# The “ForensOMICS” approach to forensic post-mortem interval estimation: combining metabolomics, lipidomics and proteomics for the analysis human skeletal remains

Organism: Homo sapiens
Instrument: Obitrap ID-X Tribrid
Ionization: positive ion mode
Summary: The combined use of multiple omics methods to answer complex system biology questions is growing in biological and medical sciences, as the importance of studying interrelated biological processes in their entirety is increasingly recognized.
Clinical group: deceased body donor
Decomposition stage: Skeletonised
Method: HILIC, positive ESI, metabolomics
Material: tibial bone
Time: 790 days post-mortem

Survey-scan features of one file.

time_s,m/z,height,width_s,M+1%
657,413.2618,7.2e4,4,-
657,553.2604,7.1e4,8,-
657,510.3136,1.3e5,4,-
657,338.1428,1.0e5,5,-
657,259.1871,9.1e4,5,-
657,581.8186,8.4e4,4,52
657,159.0761,6.5e4,10,-
659,125.9859,2.1e5,9,-
659,285.2028,1.5e5,5,-
660,405.7330,7.0e4,4,-
661,144.9818,2.5e5,94,-
661,356.2401,1.2e5,4,25
662,141.9582,3.0e5,2,-
662,125.9859,2.8e5,5,-
662,182.9847,9.5e4,8,-
662,113.9633,7.2e4,3,-
663,456.2081,7.8e4,5,-
665,694.3739,7.2e4,5,46
665,220.1499,6.4e4,6,-
665,140.9954,6.6e4,5,-
666,615.2872,1.1e5,5,-
666,328.2334,1.6e5,3,-
666,273.2028,7.7e4,5,-
669,118.0859,2.0e5,5,-
669,342.2245,1.4e5,3,16
670,183.0859,1.0e5,4,-
670,682.4962,6.7e4,3,-
670,358.2445,6.3e4,3,-
670,413.2619,9.3e4,6,20
671,118.0859,1.7e5,2,-
672,259.1872,3.4e5,6,10
672,130.1587,2.1e5,4,-
672,433.0924,7.8e4,5,18
672,427.0755,7.5e4,5,-
672,401.2618,7.2e4,8,-
673,365.1056,1.3e5,5,-
673,370.2449,6.6e4,4,-
674,141.9583,2.1e5,5,-
674,330.2242,1.5e5,5,12
674,409.2191,9.9e4,5,-
675,331.2083,7.1e4,5,-
676,271.1872,2.2e5,6,12
676,248.6527,9.4e4,4,-
676,496.2987,7.9e4,5,-
677,494.8111,1.4e5,3,-
677,471.7950,1.1e5,2,-
680,301.1977,1.9e5,4,11
680,231.1811,1.6e5,5,-
680,526.3091,6.9e4,4,-
680,458.2719,6.6e4,4,-
680,411.7319,6.4e4,4,58
682,141.9583,2.9e5,3,-
682,316.2087,1.3e5,4,15
682,182.9848,1.1e5,3,-
686,272.1712,7.7e4,5,-
686,532.2849,8.6e4,5,57
688,549.4150,1.0e5,6,-
688,173.4587,8.5e4,4,-
688,226.9510,6.9e4,17,-
688,553.3193,6.6e4,3,-
689,182.9848,9.2e4,8,-
690,288.9213,1.2e5,74,-
694,141.9583,1.8e5,8,-
694,159.9688,6.8e4,4,-
700,130.1587,2.7e5,63,-
700,328.2085,1.4e5,4,-
700,124.0867,6.4e4,4,-
700,125.9860,3.1e5,35,-
700,483.7588,7.8e4,4,30
700,329.1926,6.4e4,6,-
701,293.1338,1.1e5,8,16
703,303.8831,7.9e4,21,-
704,143.9965,1.1e5,53,-
707,328.2083,6.5e4,5,-
708,202.2274,6.4e4,8,-
710,245.1715,1.2e5,5,-
710,175.1186,1.8e5,6,9
716,302.1929,9.3e4,8,12
717,124.0867,8.0e4,2,-
718,328.2323,6.9e4,16,-
723,220.9341,8.5e4,76,-
724,231.1559,1.5e5,5,9
734,232.1399,6.6e4,6,-
738,130.1587,2.4e5,3,-
742,141.9583,6.6e4,2,-
753,130.1587,2.2e5,10,-
753,164.9201,7.4e4,22,-
756,366.9094,9.8e4,9,-
757,381.8739,1.5e5,9,-
758,386.8293,7.5e4,11,-
760,118.0860,3.1e5,120,-
761,142.9382,1.3e5,22,-
761,371.8649,7.2e4,14,-
761,195.9583,6.4e4,21,-
763,262.8873,9.8e4,21,-
765,303.8831,7.8e4,12,-
770,141.9583,1.4e5,3,-
770,182.9847,6.8e4,4,-
777,494.8112,7.4e4,4,-
777,124.0867,1.3e5,5,-
778,128.0190,3.5e5,14,-
779,202.9967,8.2e4,14,-
782,130.1590,2.2e5,4,-
782,110.0084,2.2e5,14,-
782,153.0325,6.4e4,16,-
785,124.0867,9.8e4,3,-
786,141.9583,1.9e5,4,-
786,182.9847,8.2e4,4,-
786,159.9688,6.7e4,3,-
800,130.1587,2.1e5,7,-
812,288.9211,7.2e4,26,-
815,130.1587,2.6e5,37,-
818,124.0867,1.8e5,2,-
823,102.9700,1.3e5,26,-
824,307.9053,6.5e4,24,-
824,385.9020,1.2e5,16,10
824,316.9135,6.3e4,9,-
825,293.8975,9.4e4,45,-
825,542.8196,8.8e4,19,-
825,162.0071,8.1e4,35,-
825,461.8026,6.9e4,6,-
825,474.8326,2.4e5,12,8
825,344.8752,2.1e5,16,6
825,412.8626,1.6e5,22,-
825,250.9382,9.2e4,20,-
826,124.0867,2.4e5,2,-
826,604.7901,8.8e4,9,-
827,282.9044,3.5e5,34,-
827,362.8857,2.0e5,15,-
827,273.9541,1.1e5,14,-
827,129.9788,1.1e5,17,-
827,218.9742,1.1e5,40,-
827,195.9583,7.7e4,39,-
827,448.8336,7.5e4,10,-
827,112.9781,6.9e4,21,-
827,129.9809,6.4e4,14,-
828,480.8496,6.5e4,24,-
833,141.9583,1.6e5,6,-
833,118.0859,1.5e5,6,9
835,124.0867,2.7e5,2,-
835,118.0859,2.1e5,2,-
835,372.2594,7.5e4,4,-
835,667.4776,7.3e4,2,-
835,571.9295,7.2e4,4,-
836,182.9848,7.7e4,5,-
838,386.8637,6.4e4,23,-
838,325.9159,6.4e4,22,-
840,124.0867,1.7e5,5,-
841,141.9583,2.2e5,5,-
841,182.9847,9.2e4,5,-
845,328.2323,7.1e4,13,-
848,303.8831,7.1e4,5,-
852,328.2324,6.4e4,2,-
854,118.0860,2.1e5,24,-
856,124.0867,3.5e5,6,-
860,182.9848,1.9e5,3,-
860,159.9689,1.5e5,3,-
860,113.9634,8.4e4,4,-
865,118.0860,2.0e5,6,-
866,113.9634,7.1e4,4,-
868,130.1588,2.5e5,15,-
868,118.0860,2.0e5,17,-
869,124.0867,2.0e5,5,-
875,124.0867,3.3e5,4,-
880,124.0866,1.9e5,4,-
883,328.2323,1.2e5,5,22
883,681.9945,9.6e4,9,43
883,416.2851,8.0e4,4,-
883,791.5571,7.8e4,4,85
883,645.4639,7.6e4,4,-
883,748.0333,6.9e4,10,-
883,740.4618,6.6e4,2,-
888,113.9634,7.3e4,6,-
890,182.9848,1.8e5,6,-
893,372.2591,8.3e4,3,-
